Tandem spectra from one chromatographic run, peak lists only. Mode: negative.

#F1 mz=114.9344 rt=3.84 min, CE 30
> 40 %: 114.9347 | ≤ 10 %: 52.7862,63.5129,82.5128

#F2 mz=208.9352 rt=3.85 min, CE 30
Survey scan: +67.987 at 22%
> 40 %: 63.4207,74.2242,76.7833,88.6367,91.8828,125.5566,201.0565

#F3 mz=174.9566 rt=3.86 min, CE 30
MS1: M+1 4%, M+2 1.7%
> 40 %: 146.9617 | 10–40 %: 44.9984 | ≤ 10 %: 86.0334,111.0456,112.0492,118.9667,130.0595,174.9565

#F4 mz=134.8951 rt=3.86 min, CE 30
> 40 %: 134.8952 | ≤ 10 %: 44.1724,59.0282

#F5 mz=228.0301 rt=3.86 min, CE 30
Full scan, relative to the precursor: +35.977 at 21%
> 40 %: 57.7557,86.0511,166.0186,200.9880,203.4871,221.4774

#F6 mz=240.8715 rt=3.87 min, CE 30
> 40 %: 240.8714 | ≤ 10 %: 212.9395

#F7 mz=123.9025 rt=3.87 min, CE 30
> 40 %: 123.9026 | 10–40 %: 94.0301,99.0119

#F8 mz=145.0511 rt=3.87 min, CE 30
> 40 %: 99.9263,100.9264,100.9340,145.0531

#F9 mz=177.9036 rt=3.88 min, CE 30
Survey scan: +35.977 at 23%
> 40 %: 177.9043 | 10–40 %: 59.6118,64.6454

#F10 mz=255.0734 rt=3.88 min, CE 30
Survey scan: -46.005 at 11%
> 40 %: 115.7701

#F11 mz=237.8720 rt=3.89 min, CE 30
> 40 %: 79.0502,87.1003,199.1365,211.8869,237.8720

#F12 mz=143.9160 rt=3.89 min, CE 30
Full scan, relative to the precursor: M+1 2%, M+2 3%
> 40 %: 99.9261 | 10–40 %: 143.9161 | ≤ 10 %: 99.0454,100.9264,100.9338

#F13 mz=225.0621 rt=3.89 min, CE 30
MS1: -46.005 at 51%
> 40 %: 179.0569

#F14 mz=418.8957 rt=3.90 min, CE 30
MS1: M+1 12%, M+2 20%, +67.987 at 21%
> 40 %: 174.9566 | 10–40 %: 50.1972,53.4851,58.6501,75.1681,147.5198,187.8109,188.5941

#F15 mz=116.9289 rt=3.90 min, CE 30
> 40 %: 116.9289 | ≤ 10 %: 73.0298,99.9260

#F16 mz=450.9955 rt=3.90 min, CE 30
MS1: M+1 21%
> 40 %: 73.7845,91.2329,192.2729,241.9846,247.2710

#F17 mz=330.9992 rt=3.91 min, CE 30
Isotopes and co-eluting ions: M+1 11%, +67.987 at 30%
> 40 %: 77.4662,79.5484,125.3782

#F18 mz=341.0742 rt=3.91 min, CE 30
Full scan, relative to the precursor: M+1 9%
> 40 %: 90.9866,166.9483 | 10–40 %: 134.0266

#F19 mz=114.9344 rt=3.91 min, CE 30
> 40 %: 114.9346 | ≤ 10 %: 62.0554,90.8751,113.1421

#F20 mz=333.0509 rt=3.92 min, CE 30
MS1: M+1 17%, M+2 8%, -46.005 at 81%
> 40 %: 55.6410,121.1263,154.9476 | 10–40 %: 66.9187

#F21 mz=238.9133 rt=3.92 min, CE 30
> 40 %: 56.2702,57.6599,116.9294,194.9069

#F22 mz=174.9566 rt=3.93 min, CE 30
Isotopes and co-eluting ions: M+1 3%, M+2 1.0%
> 40 %: 146.9617 | 10–40 %: 44.9984 | ≤ 10 %: 59.0142,85.0297,112.0493,118.9668,129.0195,129.0568,130.0233,130.0598,146.0550,156.9447,174.9564

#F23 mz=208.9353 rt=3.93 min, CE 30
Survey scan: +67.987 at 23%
> 40 %: 83.3540,87.6207,147.6003

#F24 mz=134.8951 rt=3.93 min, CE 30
> 40 %: 134.8951 | ≤ 10 %: 92.0258

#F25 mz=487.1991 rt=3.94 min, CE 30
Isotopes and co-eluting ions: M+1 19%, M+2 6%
> 40 %: 487.2000 | 10–40 %: 88.2400,106.1951,112.6387,119.9804,127.2427,144.6672,152.5012,272.3661,282.9561

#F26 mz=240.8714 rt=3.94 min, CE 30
> 40 %: 240.8715 | 10–40 %: 59.4419,120.7831,132.8107,137.4548

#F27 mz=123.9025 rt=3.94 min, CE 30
> 40 %: 123.9026 | 10–40 %: 108.8531 | ≤ 10 %: 94.0300,104.0963

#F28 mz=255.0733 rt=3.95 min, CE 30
> 40 %: 63.5482,77.5110,86.2424,92.1630,157.6166

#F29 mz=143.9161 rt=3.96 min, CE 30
> 40 %: 99.9262 | 10–40 %: 143.9161 | ≤ 10 %: 71.0147,85.0300,92.9960,100.9266,100.9346

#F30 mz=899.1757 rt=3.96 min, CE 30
> 40 %: 103.1493,136.4172,198.5476,256.1178,272.5547

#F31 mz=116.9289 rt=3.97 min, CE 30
> 40 %: 116.9290 | ≤ 10 %: 73.0299,99.9262

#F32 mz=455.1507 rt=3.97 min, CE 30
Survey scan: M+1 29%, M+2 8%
> 40 %: 100.9344,116.0349,149.0311,348.9186

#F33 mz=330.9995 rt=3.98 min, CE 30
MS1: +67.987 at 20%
> 40 %: 56.4605,60.2859,144.4566,144.6823,207.1395

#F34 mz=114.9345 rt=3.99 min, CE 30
> 40 %: 114.9346 | ≤ 10 %: 71.0145,75.9082

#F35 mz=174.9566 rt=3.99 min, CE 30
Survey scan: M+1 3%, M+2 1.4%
> 40 %: 146.9617 | 10–40 %: 44.9984 | ≤ 10 %: 59.0140,85.0299,86.0329,112.0490,118.9667,129.0564,130.0234,130.0594,156.9449,174.9568

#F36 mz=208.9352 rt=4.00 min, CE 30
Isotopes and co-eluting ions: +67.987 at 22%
> 40 %: 91.0558,93.9079,102.9541,121.0301,191.0571

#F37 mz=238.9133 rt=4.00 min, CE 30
> 40 %: 116.9285,142.9257,194.9069 | 10–40 %: 56.9014

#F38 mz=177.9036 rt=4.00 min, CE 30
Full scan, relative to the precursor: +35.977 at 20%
> 40 %: 177.9034 | 10–40 %: 59.2714,81.3361,116.9219

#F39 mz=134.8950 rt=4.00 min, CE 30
> 40 %: 134.8951 | ≤ 10 %: 90.0102,99.9261

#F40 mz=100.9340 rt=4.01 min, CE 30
> 40 %: 73.0298,100.9340 | 10–40 %: 57.0348,59.0140 | ≤ 10 %: 56.0854

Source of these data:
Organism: Chryseobacterium timonianum
Acquired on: Thermo Orbitrap Exploris 120
Study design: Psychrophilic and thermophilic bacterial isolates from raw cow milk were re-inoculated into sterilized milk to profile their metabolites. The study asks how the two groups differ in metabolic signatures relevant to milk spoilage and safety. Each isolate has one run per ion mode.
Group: psychrophile
Material: sterilized milk culture
Method: negative ion mode
Treatment: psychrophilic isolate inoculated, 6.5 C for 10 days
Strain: isolate C5
Dataset: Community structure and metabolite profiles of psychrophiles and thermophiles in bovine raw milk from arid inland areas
